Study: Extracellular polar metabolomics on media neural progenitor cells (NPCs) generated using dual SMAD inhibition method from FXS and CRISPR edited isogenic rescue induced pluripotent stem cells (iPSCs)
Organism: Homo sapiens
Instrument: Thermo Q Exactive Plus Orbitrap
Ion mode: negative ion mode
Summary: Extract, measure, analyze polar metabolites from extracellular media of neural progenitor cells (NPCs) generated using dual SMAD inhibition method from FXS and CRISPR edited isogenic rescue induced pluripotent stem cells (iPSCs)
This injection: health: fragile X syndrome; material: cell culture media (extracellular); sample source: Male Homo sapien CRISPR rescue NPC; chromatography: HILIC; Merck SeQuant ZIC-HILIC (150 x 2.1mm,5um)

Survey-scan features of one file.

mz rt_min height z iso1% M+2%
220.084 0.08 5.9e4 - - -
219.088 0.11 5.9e4 - - -
187.073 0.13 1.0e5 - - -
135.038 0.13 6.9e4 - - -
103.002 0.13 6.6e4 - - -
197.083 0.16 1.0e5 - - -
126.027 0.16 7.0e4 - - -
130.929 0.16 6.5e4 - - -
114.935 0.16 6.5e4 - - -
170.071 0.16 5.9e4 - - -
164.071 0.18 6.5e4 - - -
131.035 0.23 6.4e5 - - -
154.061 0.23 7.9e4 - - -
153.066 0.23 7.3e4 - - -
145.061 0.25 6.1e4 - - -
95.984 0.28 7.7e4 - - -
76.003 0.32 4.9e5 - - -
97.003 0.32 2.0e5 - - -
84.019 0.32 1.5e5 - - -
115.014 0.32 1.4e5 - - -
137.046 0.32 1.4e5 - - -
92.032 0.32 1.2e5 - - -
123.030 0.32 1.1e5 - - -
201.089 0.32 1.1e5 - - -
158.054 0.32 1.1e5 - - -
135.038 0.32 9.7e4 - - -
218.104 0.32 9.7e4 - - -
92.013 0.32 9.5e4 - - -
73.016 0.32 9.4e4 - - -
149.054 0.32 9.2e4 - - -
170.046 0.32 9.2e4 - - -
151.070 0.32 8.9e4 - - -
174.041 0.32 8.8e4 - - -
160.070 0.32 7.8e4 - - -
141.029 0.32 7.8e4 - - -
164.065 0.32 7.4e4 - - -
192.077 0.32 6.8e4 - - -
122.043 0.32 5.6e4 - - -
144.019 0.35 6.7e4 - - -
164.057 0.37 6.6e4 - - -
122.054 0.40 7.6e4 - - -
95.984 0.44 6.4e4 - - -
164.034 0.44 6.3e4 - - -
148.039 0.44 6.1e4 - - -
220.083 0.44 5.7e4 - - -
134.972 0.47 6.0e4 - - -
157.013 0.49 6.2e4 - - -
133.991 0.52 8.8e4 - - -
197.083 0.52 7.2e4 - - -
157.086 0.52 6.9e4 - - -
139.039 0.52 6.7e4 - - -
179.034 0.52 6.2e4 - - -
143.070 0.52 6.1e4 - - -
139.014 0.52 6.0e4 - - -
106.043 0.52 6.0e4 - - -
126.030 0.54 6.8e4 - - -
145.061 0.54 6.4e4 - - -
147.030 0.56 1.3e5 - - -
79.029 0.56 1.2e5 - - -
218.068 0.56 9.5e4 - - -
215.093 0.56 7.2e4 - - -
94.976 0.56 6.8e4 - - -
190.061 0.59 9.8e4 - - -
187.073 0.59 9.3e4 - - -
93.044 0.59 9.2e4 - - -
144.019 0.59 8.4e4 - - -
84.019 0.59 7.9e4 - - -
216.052 0.59 7.5e4 - - -
138.055 0.59 7.3e4 - - -
167.034 0.59 6.7e4 - - -
106.048 0.59 6.3e4 - - -
151.070 0.59 6.2e4 - - -
150.055 0.59 6.2e4 - - -
73.016 0.59 6.1e4 - - -
124.059 0.59 5.8e4 - - -
72.008 0.59 5.7e4 - - -
148.039 0.61 7.0e4 - - -
164.115 0.61 5.7e4 - - -
135.038 0.68 7.0e4 - - -
149.082 0.68 6.7e4 - - -
76.987 0.68 6.5e4 - - -
181.051 0.68 6.2e4 - - -
143.070 0.68 6.2e4 - - -
134.972 0.68 5.7e4 - - -
104.024 0.71 1.4e5 - - -
197.082 0.71 8.0e4 - - -
139.014 0.71 7.1e4 - - -
153.066 0.71 6.4e4 - - -
180.041 0.71 6.1e4 - - -
97.003 0.73 1.1e5 - - -
172.051 0.73 1.0e5 - - -
94.040 0.73 9.6e4 - - -
123.066 0.73 9.4e4 - - -
137.046 0.73 9.1e4 - - -
149.054 0.73 8.4e4 - - -
95.060 0.73 8.1e4 - - -
116.958 0.73 7.6e4 - - -
137.054 0.73 6.7e4 - - -
122.054 0.73 6.5e4 - - -
126.030 0.73 6.4e4 - - -
